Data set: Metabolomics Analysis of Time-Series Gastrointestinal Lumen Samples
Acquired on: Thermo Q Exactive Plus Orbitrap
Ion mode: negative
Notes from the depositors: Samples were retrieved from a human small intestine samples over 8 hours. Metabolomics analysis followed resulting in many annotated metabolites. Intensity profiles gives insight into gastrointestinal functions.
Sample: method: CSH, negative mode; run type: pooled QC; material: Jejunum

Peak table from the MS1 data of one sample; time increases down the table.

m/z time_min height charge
445.2202 6.29 3.9e5 -
439.2823 6.29 3.4e5 1
409.4039 6.29 3.3e5 1
220.0191 6.29 2.3e5 -
394.2618 6.29 2.2e5 -
434.3376 6.29 1.5e5 -
334.1057 6.29 1.5e5 -
287.9934 6.29 1.3e5 -
232.9782 6.30 2.6e5 -
882.5440 6.30 2.4e5 1
212.0473 6.30 1.9e5 -
507.3742 6.30 1.7e5 1
344.1345 6.30 1.3e5 -
212.0961 6.31 2.2e5 -
155.9454 6.31 2.2e5 -
868.5289 6.31 1.6e5 -
269.2479 6.31 1.4e5 -
268.9004 6.31 1.1e5 -
800.5408 6.32 9.6e5 1
331.2663 6.32 7.0e5 1
288.9078 6.32 2.4e5 -
212.0517 6.32 2.3e5 -
577.4123 6.32 2.3e5 -
786.5259 6.32 1.6e5 -
409.2438 6.32 1.3e5 -
143.0196 6.32 1.3e5 -
446.2217 6.32 1.2e5 -
325.1832 6.32 2.9e5 -
262.0202 6.32 2.2e5 -
297.9966 6.32 1.7e5 -
137.0259 6.32 1.6e5 -
795.5931 6.32 1.3e5 -
470.2665 6.32 1.2e5 -
294.1785 6.32 1.1e5 -
215.0810 6.32 1.1e5 -
212.1270 6.33 7.9e5 -
677.4908 6.33 2.9e5 1
234.9198 6.33 2.6e5 -
447.2171 6.33 2.4e5 -
508.3480 6.33 2.1e5 -
701.5355 6.34 3.1e5 1
212.0992 6.34 1.4e5 -
292.9451 6.34 1.2e5 -
212.1337 6.34 7.8e5 -
137.0259 6.34 1.6e5 -
445.3525 6.34 1.4e5 -
176.9480 6.36 2.7e5 -
642.5313 6.36 2.5e5 1
116.9709 6.36 1.8e5 -
253.2165 6.36 1.2e5 -
627.4747 6.37 1.1e6 -
652.5224 6.37 8.0e5 -
600.5115 6.37 6.7e5 1
545.5378 6.37 4.1e5 -
624.5553 6.37 2.5e5 1
628.5475 6.37 2.3e5 1
116.9270 6.37 1.6e5 -
264.2891 6.37 1.2e5 -
135.0344 6.38 2.0e5 -
933.5301 6.39 1.5e5 -
304.2139 6.39 1.5e5 -
212.0482 6.39 1.2e5 -
212.1026 6.39 1.1e5 -
934.6638 6.39 1.2e5 -
496.8887 6.41 1.3e5 -
213.1362 6.41 1.3e5 -
212.0200 6.42 1.1e6 -
637.5037 6.42 3.2e5 -
214.0651 6.42 1.5e5 -
628.4782 6.43 4.2e5 -
629.4721 6.43 3.5e5 1
653.5251 6.44 2.1e5 -
212.0996 6.44 1.6e5 -
115.9192 6.45 1.1e5 -
213.0206 6.45 1.5e5 -
212.1271 6.46 8.2e5 -
157.0855 6.47 1.8e5 -
137.0260 6.47 1.6e5 -
404.8961 6.47 1.2e5 -
344.1345 6.48 1.8e5 -
212.0960 6.49 2.0e5 -
359.1523 6.49 1.3e5 -
269.0875 6.49 1.3e5 -
316.1031 6.50 1.9e5 -
352.9278 6.50 1.2e5 -
491.3580 6.50 9.8e5 1
279.2320 6.50 7.1e5 1
680.5090 6.50 5.9e5 1
721.5424 6.50 3.5e5 1
311.1677 6.50 3.4e5 -
660.5191 6.50 2.5e5 -
370.2428 6.50 2.5e5 -
577.4131 6.50 2.5e5 1
169.3836 6.50 2.3e5 -
445.3529 6.50 2.3e5 -
619.4598 6.50 1.8e5 -
470.2668 6.50 1.4e5 -
297.1520 6.50 1.4e5 -
705.5510 6.50 1.3e5 -
284.9897 6.50 1.3e5 -
169.3879 6.50 1.2e5 -
433.3340 6.51 5.2e5 -
449.3111 6.51 4.5e5 1
282.2509 6.51 2.9e5 -
439.2822 6.51 2.8e5 -
483.3264 6.51 2.7e5 -
507.3739 6.51 2.6e5 1
276.9419 6.51 1.6e5 -
418.9117 6.51 1.5e5 -
819.6369 6.51 1.4e5 -
482.3321 6.52 2.2e5 -
403.3054 6.52 1.2e5 -
139.0055 6.52 6.9e5 -
137.0260 6.52 1.8e5 -
426.9322 6.52 1.6e5 -
287.9934 6.52 1.5e5 -
334.1057 6.52 1.3e5 -
465.3241 6.52 1.3e5 -
211.2255 6.53 2.7e5 -
304.2088 6.54 2.1e5 -
500.9148 6.54 1.3e5 -
126.9997 6.54 1.0e6 -
828.6557 6.54 1.2e5 -
644.5374 6.55 2.2e5 -
212.0993 6.56 1.7e5 -
212.0583 6.59 6.7e5 -
286.9110 6.59 3.1e5 -
816.6552 6.59 1.5e5 1
374.8935 6.59 1.4e5 -
565.4378 6.60 1.4e5 -
599.5272 6.62 4.3e5 1
623.5720 6.62 3.6e5 1
626.5461 6.62 1.4e5 -
852.6331 6.62 1.2e5 -
602.5280 6.62 1.2e5 -
146.9644 6.62 1.2e5 -
358.9939 6.63 1.2e5 -
639.5195 6.63 1.1e5 -
213.1328 6.63 1.5e5 -
256.0821 6.64 1.1e5 -
146.9645 6.65 1.2e5 -
140.9848 6.67 1.1e5 -
126.9997 6.68 1.1e6 -
924.0232 6.68 1.8e5 2
423.4198 6.68 7.8e5 1
212.9262 6.68 2.5e5 -
387.0251 6.68 2.1e5 -
211.2267 6.68 2.1e5 -
116.9709 6.68 1.9e5 -
141.0456 6.69 1.1e5 -
641.4897 6.69 1.9e5 1
297.9966 6.71 1.5e5 -
665.5349 6.72 3.4e5 1
414.8860 6.72 2.0e5 -
196.0238 6.72 1.3e5 -
500.9145 6.72 1.2e5 -
288.9078 6.73 2.1e5 -
137.0260 6.73 1.5e5 -
135.0343 6.74 2.2e5 -
233.9231 6.74 1.6e5 -
611.5033 6.74 1.4e5 -
382.9140 6.74 1.1e5 -
115.9191 6.75 1.1e5 -
688.5641 6.75 1.4e5 -
766.6210 6.75 1.3e5 -
801.5943 6.76 1.6e5 -
765.6180 6.76 1.5e5 -
852.4934 6.76 1.3e5 -
802.5979 6.78 1.1e5 1
211.2264 6.79 1.8e5 -
126.9997 6.80 1.1e6 -
163.1114 6.80 2.2e5 -
426.9321 6.81 1.5e5 -
213.0194 6.82 1.7e5 -
212.1275 6.83 1.1e6 -
439.2822 6.83 2.8e5 -
578.4154 6.83 1.2e5 -
568.4382 6.84 6.0e5 -
132.6190 6.84 1.2e5 -
450.3136 6.85 1.3e5 -
132.3651 6.85 6.7e5 -
858.6663 6.86 4.1e5 1
132.3683 6.86 3.4e5 -
132.6159 6.86 2.7e5 -
834.6214 6.86 2.5e5 1
799.6494 6.86 1.6e5 -
569.4415 6.86 1.6e5 -
269.2478 6.86 1.5e5 -
441.2797 6.86 1.4e5 -
330.9990 6.86 1.3e5 -
157.0856 6.87 2.2e5 -
902.6929 6.87 2.1e5 -
798.6454 6.87 1.9e5 -
529.2470 6.87 1.7e5 -
114.9347 6.87 1.4e5 -
171.1376 6.88 1.9e5 -
304.2092 6.88 1.7e5 -
213.1354 6.88 1.5e5 -
878.6471 6.90 2.5e5 1
903.6966 6.90 1.2e5 -
418.9659 6.90 1.1e5 -
603.4747 6.91 4.7e5 1
842.6709 6.91 3.0e5 1
627.5190 6.91 1.0e6 1
445.2202 6.91 2.2e5 -
613.5040 6.91 1.5e5 -
830.6731 6.91 1.4e5 -
334.1057 6.91 1.3e5 -
286.9110 6.92 2.1e5 -
212.9262 6.92 1.8e5 -
634.5220 6.95 4.9e5 1
141.0456 6.95 1.1e5 -
483.3262 6.96 2.6e5 1
482.3319 6.96 2.2e5 -
644.5506 6.97 1.7e5 -
292.9450 6.97 1.2e5 -
455.0126 6.97 1.2e5 -
508.3482 6.97 1.7e5 -
121.0279 6.97 1.2e5 -
409.2436 6.97 1.2e5 -
212.1334 6.98 1.1e6 -
394.2617 6.98 2.3e5 -
697.5422 6.98 1.5e5 -
140.9844 6.98 1.4e5 -
256.2353 7.00 3.5e5 -
445.3523 7.00 2.4e5 -
527.4456 7.00 2.3e5 -
211.2265 7.00 1.9e5 -
403.3053 7.00 1.6e5 -
220.0191 7.00 1.4e5 -
139.0055 7.00 7.0e5 -
370.2426 7.00 1.8e5 -
126.0908 7.00 1.6e5 -
213.1357 7.00 1.6e5 -
304.2106 7.01 2.8e5 -
682.5245 7.02 6.9e5 -
577.4128 7.02 4.2e5 -
709.5422 7.02 3.5e5 -
230.0479 7.02 2.7e5 -
705.5507 7.02 2.3e5 -
215.0809 7.02 1.6e5 -
433.3340 7.02 1.1e6 1
358.1501 7.02 9.6e5 1
393.2830 7.02 4.2e5 -
777.5906 7.02 2.7e5 1
396.9295 7.02 2.3e5 -
269.0875 7.02 2.0e5 -
166.3839 7.02 1.1e5 -
419.3186 7.03 4.9e5 -
344.1343 7.03 3.9e5 -
316.1031 7.03 3.5e5 -
137.0260 7.03 2.5e5 -
358.9449 7.03 2.2e5 -
344.9291 7.03 2.1e5 -
226.0897 7.03 2.0e5 -
486.8990 7.03 1.8e5 -
723.5580 7.04 1.0e6 1
293.1749 7.04 9.0e5 1
169.8874 7.04 9.0e5 -
449.3110 7.04 7.4e5 1
169.8921 7.04 4.7e5 -
170.1382 7.04 4.1e5 -
166.0315 7.04 3.9e5 -
819.6375 7.04 3.6e5 -
507.5132 7.04 3.3e5 1
683.5278 7.04 3.2e5 -
619.4599 7.04 3.1e5 -
393.2945 7.04 3.0e5 -
170.1428 7.04 2.2e5 -
578.4150 7.04 2.2e5 -
284.2667 7.04 2.1e5 -
710.5452 7.04 2.0e5 -
227.2007 7.04 1.9e5 -
679.8672 7.05 3.5e5 1
287.9934 7.05 2.3e5 -
383.1734 7.05 1.9e5 -
298.1290 7.05 4.6e5 -
143.1062 7.05 4.1e5 -
135.0344 7.05 3.3e5 -
652.5871 7.06 4.3e5 1
256.0821 7.06 2.0e5 -
366.9924 7.07 2.1e5 -
211.2260 7.07 2.2e5 -
678.6024 7.07 1.7e5 -
620.4628 7.07 1.7e5 -
420.3220 7.07 1.5e5 -
368.2462 7.08 4.9e5 -
118.0283 7.08 2.5e5 -
370.2424 7.08 2.3e5 -
820.6403 7.08 1.8e5 -
437.4350 7.08 1.6e5 -
795.5934 7.08 1.6e5 -
655.5577 7.08 1.4e5 -
481.3292 7.09 6.4e5 1
628.5426 7.09 6.1e5 1
135.0344 7.09 3.1e5 -
210.0585 7.09 3.0e5 -
232.9782 7.09 1.9e5 -
304.2119 7.09 1.7e5 -
638.5713 7.09 1.6e5 -
116.9270 7.09 1.5e5 -
265.1471 7.09 1.5e5 -
214.0790 7.10 8.8e5 -
212.0550 7.10 3.8e5 -
297.1520 7.10 1.2e5 -
336.9088 7.11 2.1e5 -
213.0202 7.11 1.6e5 -
142.0395 7.11 1.2e5 -
212.0516 7.11 2.4e5 -
286.9110 7.12 2.8e5 -
212.0138 7.13 8.6e5 -
208.9335 7.13 4.7e5 -
310.9012 7.13 1.7e5 -
148.1117 7.13 1.4e5 -
213.1359 7.13 1.4e5 -
156.9796 7.15 1.2e5 -
486.8993 7.15 1.2e5 -
288.9078 7.15 1.8e5 -
654.5585 7.15 1.8e5 -
447.2169 7.15 1.7e5 -
334.1058 7.15 1.5e5 -
383.1736 7.15 1.1e5 -
146.9644 7.17 1.2e5 -
114.9347 7.19 1.1e5 -
848.6370 7.19 4.1e5 1
812.6608 7.19 2.2e5 1
211.2268 7.19 1.9e5 -
240.9446 7.19 1.1e5 -
872.6816 7.20 2.5e5 1
212.0449 7.22 1.7e5 -
212.0506 7.23 2.6e5 -
212.0993 7.23 1.9e5 -
116.9270 7.23 1.1e5 -
845.6898 7.24 1.5e5 -
641.5350 7.24 1.2e5 -
115.9192 7.25 1.3e5 -
157.0855 7.25 1.3e5 -
440.9963 7.25 1.1e5 -
844.6865 7.26 2.8e5 -
880.6633 7.26 2.4e5 1
426.9319 7.26 1.5e5 -
140.9852 7.26 1.5e5 -
508.3473 7.26 1.4e5 -
904.7071 7.27 2.0e5 -
212.1027 7.27 1.5e5 -
212.1268 7.28 8.3e5 -
135.0344 7.30 2.1e5 -
654.5775 7.30 1.4e5 -
667.5506 7.31 6.8e5 1
627.5584 7.31 3.4e5 1
643.5063 7.31 3.2e5 1
651.6034 7.31 2.1e5 1
269.2479 7.31 1.6e5 -
630.5589 7.31 1.4e5 -
440.9480 7.31 1.3e5 -
213.0225 7.31 1.4e5 -
137.0260 7.32 1.9e5 -
414.8863 7.33 1.7e5 -
297.9966 7.33 1.3e5 -
653.5359 7.33 1.1e5 -
212.0144 7.34 9.5e5 -
212.0584 7.34 5.5e5 -
210.9304 7.34 2.7e5 -
212.0517 7.34 2.1e5 -
140.9844 7.35 1.5e5 -
141.0517 7.35 1.4e5 -
212.1270 7.35 7.9e5 -
212.9265 7.35 2.3e5 -
135.0344 7.36 1.7e5 -
703.5506 7.38 2.2e5 -
492.3612 7.38 1.4e5 -
139.0055 7.39 4.3e5 -
171.1376 7.39 2.1e5 -
716.5954 7.39 1.8e5 -
666.6028 7.40 1.1e5 -
214.0650 7.40 1.6e5 -
213.0216 7.41 1.4e5 -
870.5601 7.41 1.1e5 -
642.5585 7.41 2.1e5 1
445.2202 7.42 2.8e5 -
212.0484 7.43 2.2e5 -
869.5577 7.44 1.8e5 -
483.3269 7.44 1.7e5 -
211.2267 7.45 1.8e5 -
500.9151 7.45 1.1e5 -
451.4507 7.46 3.9e5 -
452.4542 7.46 2.0e5 -
212.9258 7.46 1.9e5 -
212.0146 7.47 1.0e6 1
212.0960 7.47 2.5e5 -
199.1693 7.47 1.3e5 -
382.9143 7.48 1.2e5 -
212.0996 7.50 1.5e5 -
213.0211 7.50 1.4e5 -
394.2617 7.50 1.5e5 -
234.9198 7.51 2.3e5 -
862.6527 7.52 4.4e5 1
507.3740 7.52 1.5e5 -
886.6970 7.53 4.0e5 1
135.0344 7.53 2.5e5 -
